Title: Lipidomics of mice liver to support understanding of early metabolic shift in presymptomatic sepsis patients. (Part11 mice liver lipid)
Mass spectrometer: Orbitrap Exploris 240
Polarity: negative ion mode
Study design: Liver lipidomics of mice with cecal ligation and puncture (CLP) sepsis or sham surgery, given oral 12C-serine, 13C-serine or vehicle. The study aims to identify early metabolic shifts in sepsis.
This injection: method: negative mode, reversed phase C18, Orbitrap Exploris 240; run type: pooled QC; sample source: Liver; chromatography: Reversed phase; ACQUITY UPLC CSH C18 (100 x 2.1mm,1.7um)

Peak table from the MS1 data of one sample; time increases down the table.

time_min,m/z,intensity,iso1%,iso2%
5.23,755.114,7.4e5,61,48
5.23,829.114,6.5e5,66,-
5.23,838.013,2.7e5,69,84
5.26,203.087,1.4e6,-,-
5.26,815.141,9.1e5,-,-
5.26,909.090,5.6e5,-,-
5.26,203.074,4.9e5,-,-
5.26,876.037,2.7e5,-,-
5.26,632.493,1.9e5,-,-
5.27,653.087,8.5e5,-,-
5.27,655.088,5.6e5,-,-
5.27,893.009,5.2e5,-,-
5.27,892.010,5.2e5,-,-
5.27,872.083,4.8e5,55,45
5.27,891.010,4.4e5,-,-
5.27,892.532,3.5e5,-,-
5.27,828.155,3.5e5,-,-
5.27,927.094,3.4e5,-,-
5.27,227.495,2.8e5,-,-
5.27,930.013,2.7e5,-,-
5.27,446.905,1.5e5,-,-
5.28,833.034,1.2e6,81,90
5.28,654.089,6.8e5,-,-
5.28,835.109,4.4e5,76,-
5.28,843.027,4.1e5,58,-
5.28,911.088,4.1e5,-,-
5.28,673.097,2.5e5,-,-
5.29,744.107,1.4e6,57,16
5.29,816.142,8.5e5,74,-
5.29,744.053,7.4e5,-,-
5.29,201.071,5.4e5,-,-
5.29,910.089,3.3e5,-,-
5.29,294.885,2.6e5,-,-
5.30,888.062,1.3e6,67,42
5.30,903.117,4.2e5,-,-
5.30,901.039,3.0e5,75,-
5.30,894.009,2.8e5,-,-
5.31,771.517,7.3e5,44,-
5.31,928.012,2.3e5,-,-
5.31,902.116,2.1e5,-,-
5.31,810.033,2.1e5,-,-
5.31,890.450,1.7e5,-,-
5.31,205.840,1.5e5,-,-
5.32,732.176,1.9e5,-,-
5.33,916.532,2.0e5,-,-
5.35,729.178,5.8e5,67,51
5.35,828.479,2.3e5,-,-
5.35,719.148,1.8e5,-,-
5.36,898.559,8.9e5,56,17
5.36,800.142,3.7e5,76,-
5.36,805.193,1.6e5,-,-
5.38,760.492,3.6e5,55,-
5.38,884.050,2.0e5,-,-
5.39,834.098,7.1e5,-,-
5.39,812.041,5.0e5,62,-
5.39,863.158,3.7e5,77,-
5.39,842.127,3.0e5,56,39
5.39,1419.378,2.2e5,122,-
5.39,1018.020,2.2e5,80,-
5.39,874.051,2.0e5,51,-
5.39,845.076,1.8e5,74,79
5.40,929.132,1.3e6,85,108
5.40,822.070,1.3e6,71,-
5.40,1007.148,1.3e6,82,-
5.40,956.151,1.0e6,83,81
5.40,832.099,8.1e5,-,-
5.40,785.180,7.3e5,74,69
5.40,814.041,6.4e5,48,53
5.40,952.138,4.6e5,-,-
5.40,939.161,3.2e5,78,86
5.40,827.227,3.0e5,59,42
5.40,985.050,1.9e5,64,67
5.40,434.871,1.7e5,-,-
5.40,795.166,1.6e5,62,-
5.40,846.152,1.5e5,67,81
5.40,981.127,1.5e5,88,96
5.41,824.068,1.4e6,55,50
5.41,297.047,4.0e5,28,-
5.41,1020.018,3.5e5,63,45
5.41,1028.049,3.4e5,90,107
5.41,741.213,2.7e5,66,-
5.41,836.097,2.0e5,-,-
5.41,857.181,1.9e5,-,-
5.41,371.066,1.8e5,-,-
5.41,984.050,1.6e5,-,-
5.41,882.082,1.6e5,-,-
5.41,983.053,1.5e5,-,-
5.41,850.112,1.5e5,-,-
5.42,877.151,3.6e5,48,21
5.42,826.148,1.9e5,57,-
5.42,865.156,1.8e5,67,-
5.42,881.162,1.7e5,53,55
5.42,872.051,1.5e5,-,-
5.43,793.169,1.8e5,74,-
5.44,849.113,1.8e5,-,-
5.44,832.513,1.6e5,-,-
5.50,203.074,2.3e5,-,-
5.50,915.476,2.1e5,-,-
5.50,1067.115,1.5e5,80,-
5.51,789.144,1.4e6,67,49
